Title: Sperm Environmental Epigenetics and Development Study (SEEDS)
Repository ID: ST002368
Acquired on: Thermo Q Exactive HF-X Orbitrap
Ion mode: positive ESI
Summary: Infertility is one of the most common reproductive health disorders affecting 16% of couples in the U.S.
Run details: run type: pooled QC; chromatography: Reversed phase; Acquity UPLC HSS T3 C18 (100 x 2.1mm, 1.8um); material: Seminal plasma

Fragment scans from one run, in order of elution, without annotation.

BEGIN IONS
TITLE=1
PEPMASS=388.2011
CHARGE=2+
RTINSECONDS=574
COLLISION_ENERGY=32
55.935 339
72.937 238
97.291 297
97.304 250
121.102 207
250.067 315
263.075 469
268.042 584
277.053 417
281.086 337
294.054 338
295.065 218
299.201 456
301.139 210
307.063 463
308.074 365
316.110 219
317.215 597
318.130 705
325.075 198
333.080 297
334.083 211
344.111 450
345.116 317
370.126 598
371.187 999
375.181 271
407.169 307
END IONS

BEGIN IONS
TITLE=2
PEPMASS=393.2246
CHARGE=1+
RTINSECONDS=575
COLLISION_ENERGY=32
375.214 22
393.225 999
END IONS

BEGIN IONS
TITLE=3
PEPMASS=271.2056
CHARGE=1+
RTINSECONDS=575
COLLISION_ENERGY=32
81.070 63
91.054 37
93.070 40
95.086 55
105.070 48
107.086 36
117.070 62
119.086 34
129.070 35
131.086 110
133.101 44
143.086 53
145.101 126
147.117 36
155.085 38
157.101 68
159.117 145
169.101 45
171.117 92
173.132 77
183.117 68
185.133 47
197.133 66
201.128 71
211.149 50
213.164 110
253.200 124
271.209 999
END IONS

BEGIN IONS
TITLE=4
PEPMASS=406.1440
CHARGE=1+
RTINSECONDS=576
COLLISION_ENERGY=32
55.935 154
72.937 108
165.971 78
250.069 102
261.059 59
263.076 115
268.038 206
277.051 309
278.056 85
291.069 163
294.055 108
295.061 72
306.050 57
307.063 94
308.070 76
318.130 228
321.121 66
324.065 66
333.077 63
334.099 74
336.140 135
344.108 80
345.113 56
362.132 65
363.125 165
370.130 85
388.135 512
406.141 999
END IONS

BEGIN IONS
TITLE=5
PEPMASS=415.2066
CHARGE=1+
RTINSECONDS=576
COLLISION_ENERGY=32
173.055 20
299.124 55
357.204 11
361.128 18
375.216 24
379.193 66
397.199 480
415.207 999
END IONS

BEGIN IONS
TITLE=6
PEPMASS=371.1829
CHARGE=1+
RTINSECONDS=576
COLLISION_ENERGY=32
301.141 11
371.184 999
END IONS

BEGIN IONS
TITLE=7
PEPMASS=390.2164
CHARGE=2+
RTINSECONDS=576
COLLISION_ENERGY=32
79.055 71
81.070 83
97.542 118
97.555 125
121.101 105
201.129 75
263.201 71
299.198 285
317.211 224
354.197 75
355.162 81
372.192 657
373.170 292
392.181 145
409.190 999
410.190 116
END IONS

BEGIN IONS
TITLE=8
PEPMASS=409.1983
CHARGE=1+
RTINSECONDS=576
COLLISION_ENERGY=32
56.965 22
153.024 22
181.018 27
207.068 21
209.048 22
223.065 112
225.082 59
233.087 25
241.075 53
243.089 38
249.080 36
267.092 42
277.070 20
303.161 77
321.179 78
329.140 98
337.141 21
345.174 29
347.151 122
355.158 156
373.168 413
391.179 999
END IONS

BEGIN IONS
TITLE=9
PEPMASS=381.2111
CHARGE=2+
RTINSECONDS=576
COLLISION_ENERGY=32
79.054 42
81.070 58
93.070 56
95.085 60
105.069 37
107.086 40
121.101 111
145.101 41
147.117 38
171.115 37
201.127 49
263.199 46
273.182 37
275.202 36
299.200 231
317.213 195
321.172 41
335.224 49
354.192 36
355.156 38
363.193 46
373.168 191
379.196 44
391.179 999
391.297 36
392.179 174
409.190 552
410.197 105
END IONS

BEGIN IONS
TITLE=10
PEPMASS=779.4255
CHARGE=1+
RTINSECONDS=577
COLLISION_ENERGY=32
347.151 22
373.169 75
391.179 163
409.190 999
END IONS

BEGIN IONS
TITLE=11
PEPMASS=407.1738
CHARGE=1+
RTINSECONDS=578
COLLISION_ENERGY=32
56.964 37
72.937 32
165.023 27
183.033 39
199.026 35
201.036 112
219.069 31
221.048 41
223.063 35
239.056 41
245.083 29
249.057 89
263.093 35
265.077 105
277.056 39
278.053 30
281.048 40
283.082 51
319.133 195
327.125 47
335.114 40
337.142 142
345.128 197
353.137 82
363.128 87
371.141 424
375.213 103
389.154 999
END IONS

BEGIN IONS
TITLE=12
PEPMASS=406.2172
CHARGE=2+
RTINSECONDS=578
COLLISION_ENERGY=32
72.938 104
250.067 98
263.074 167
268.036 236
277.053 314
278.061 143
291.068 167
294.054 104
295.061 95
306.057 83
307.064 89
308.074 76
318.122 304
319.130 98
324.066 89
333.080 93
334.104 94
335.117 73
336.127 303
345.123 126
362.126 115
363.127 246
370.131 189
371.144 159
374.205 147
388.138 999
389.154 370
789.452 338
END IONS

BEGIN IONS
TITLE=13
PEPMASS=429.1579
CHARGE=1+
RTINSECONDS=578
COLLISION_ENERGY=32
100.959 88
158.973 90
172.989 128
176.988 140
187.007 100
191.001 196
267.068 111
339.106 255
341.148 131
353.121 99
361.126 127
379.143 116
393.134 197
397.149 492
409.133 556
411.147 999
END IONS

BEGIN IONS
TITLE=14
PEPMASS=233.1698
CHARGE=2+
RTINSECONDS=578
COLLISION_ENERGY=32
55.054 164
83.086 230
84.081 113
84.960 152
99.081 94
100.991 74
119.085 55
131.086 69
155.038 292
160.122 73
171.007 68
173.049 632
173.099 54
174.120 534
174.623 97
183.033 61
183.127 79
187.002 99
189.017 144
191.060 122
201.046 999
205.010 204
215.106 86
215.158 159
219.022 457
236.166 86
321.256 75
365.247 114
END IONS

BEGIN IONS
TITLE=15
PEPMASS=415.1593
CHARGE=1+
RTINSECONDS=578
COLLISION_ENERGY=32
67.040 33
173.057 57
299.124 96
357.207 37
375.217 54
379.193 154
397.202 999
END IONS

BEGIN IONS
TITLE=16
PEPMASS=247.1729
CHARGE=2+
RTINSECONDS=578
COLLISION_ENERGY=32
55.055 369
72.080 86
81.071 72
83.086 514
84.961 88
114.103 636
119.087 71
131.087 81
174.126 296
175.118 80
183.914 74
184.913 235
188.124 999
188.625 188
197.129 500
200.947 104
201.127 82
214.963 85
218.956 134
219.026 92
229.122 98
229.164 196
232.928 165
232.973 72
233.043 94
238.168 92
290.212 470
349.259 289
END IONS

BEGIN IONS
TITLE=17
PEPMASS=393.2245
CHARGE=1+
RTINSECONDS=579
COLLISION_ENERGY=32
218.966 21
393.226 999
END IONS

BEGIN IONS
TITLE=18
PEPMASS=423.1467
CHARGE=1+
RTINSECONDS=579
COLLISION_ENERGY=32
63.938 33
72.938 41
81.070 31
99.026 29
131.001 40
185.011 54
203.022 53
241.064 38
261.059 51
280.751 34
317.119 97
329.081 44
335.125 34
343.102 99
361.108 128
369.111 202
387.126 521
391.195 71
405.135 999
END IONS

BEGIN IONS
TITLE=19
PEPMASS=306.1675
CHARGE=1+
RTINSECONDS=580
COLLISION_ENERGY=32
100.076 606
132.090 24
202.871 27
203.874 26
219.868 70
220.878 27
221.883 62
263.907 34
291.939 30
302.799 34
306.167 999
END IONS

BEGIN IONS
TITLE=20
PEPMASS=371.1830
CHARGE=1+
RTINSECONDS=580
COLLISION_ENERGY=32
301.143 26
371.183 999
END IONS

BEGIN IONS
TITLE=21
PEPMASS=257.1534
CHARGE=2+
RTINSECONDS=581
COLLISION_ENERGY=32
81.069 69
84.960 164
85.028 110
129.071 101
131.085 65
143.086 104
155.086 90
157.102 68
162.112 119
169.101 70
180.890 65
182.908 89
183.114 67
196.922 108
197.132 134
198.903 75
200.920 78
210.950 80
214.935 100
216.914 184
224.919 232
227.453 106
229.074 125
236.456 71
239.141 103
242.929 999
243.013 67
260.938 178
END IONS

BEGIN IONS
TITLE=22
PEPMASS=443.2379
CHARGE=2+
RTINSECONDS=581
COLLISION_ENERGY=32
84.045 266
86.097 999
96.064 94
98.043 81
101.071 206
129.067 135
132.102 280
135.082 178
139.167 86
197.128 107
216.392 114
257.121 124
262.989 93
265.633 132
298.145 150
302.774 101
355.190 158
375.115 109
393.122 337
411.116 515
425.150 333
END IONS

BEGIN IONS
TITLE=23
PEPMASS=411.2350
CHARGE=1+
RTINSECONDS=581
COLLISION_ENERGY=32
77.969 25
135.079 24
171.039 30
232.872 18
266.050 22
297.111 30
341.108 18
349.156 66
371.188 21
375.154 190
379.136 25
391.171 40
393.166 665
411.229 999
END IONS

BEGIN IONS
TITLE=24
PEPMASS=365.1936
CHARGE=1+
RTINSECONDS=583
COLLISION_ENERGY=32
202.872 57
218.870 125
315.067 156
318.925 53
333.079 227
336.933 196
351.090 137
365.197 999
END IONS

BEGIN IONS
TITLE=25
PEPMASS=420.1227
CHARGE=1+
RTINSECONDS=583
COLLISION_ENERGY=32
70.066 576
216.813 523
290.205 560
332.077 999
402.120 795
402.302 621
END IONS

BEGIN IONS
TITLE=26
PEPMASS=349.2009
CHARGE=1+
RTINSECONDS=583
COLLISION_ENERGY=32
81.070 213
85.065 182
95.085 185
117.070 197
119.085 204
131.086 227
145.101 190
159.117 195
169.101 220
173.096 193
183.116 287
185.133 214
209.132 190
215.107 214
225.168 217
237.128 274
243.179 204
253.161 200
255.137 284
259.169 233
261.185 566
277.159 257
285.186 209
287.164 299
295.169 627
305.175 198
313.180 999
331.191 884
END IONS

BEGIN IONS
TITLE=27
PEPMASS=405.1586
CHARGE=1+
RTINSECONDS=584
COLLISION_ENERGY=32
55.935 43
56.965 42
72.937 70
74.061 114
84.044 56
86.096 41
165.023 50
183.032 54
203.101 60
221.047 63
239.055 76
247.061 41
261.071 72
265.070 92
277.054 86
278.052 55
279.070 72
283.081 56
299.089 42
303.157 118
317.109 550
331.093 42
335.117 612
343.096 110
361.108 236
369.120 362
373.198 565
387.136 999
END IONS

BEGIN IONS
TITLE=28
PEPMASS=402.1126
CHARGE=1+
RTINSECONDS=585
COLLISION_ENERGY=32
55.935 226
95.085 109
275.036 476
276.045 526
293.047 452
322.140 999
332.081 435
384.122 102
END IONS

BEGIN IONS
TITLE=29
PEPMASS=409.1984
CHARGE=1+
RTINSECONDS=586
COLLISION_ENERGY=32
153.022 20
165.022 30
167.039 28
183.032 22
209.048 30
221.087 33
229.091 34
285.115 37
311.131 78
329.143 280
337.146 66
347.153 462
355.158 167
365.141 25
373.168 228
391.179 999
END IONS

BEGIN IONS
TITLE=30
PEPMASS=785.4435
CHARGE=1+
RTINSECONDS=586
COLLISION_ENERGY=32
415.207 999
END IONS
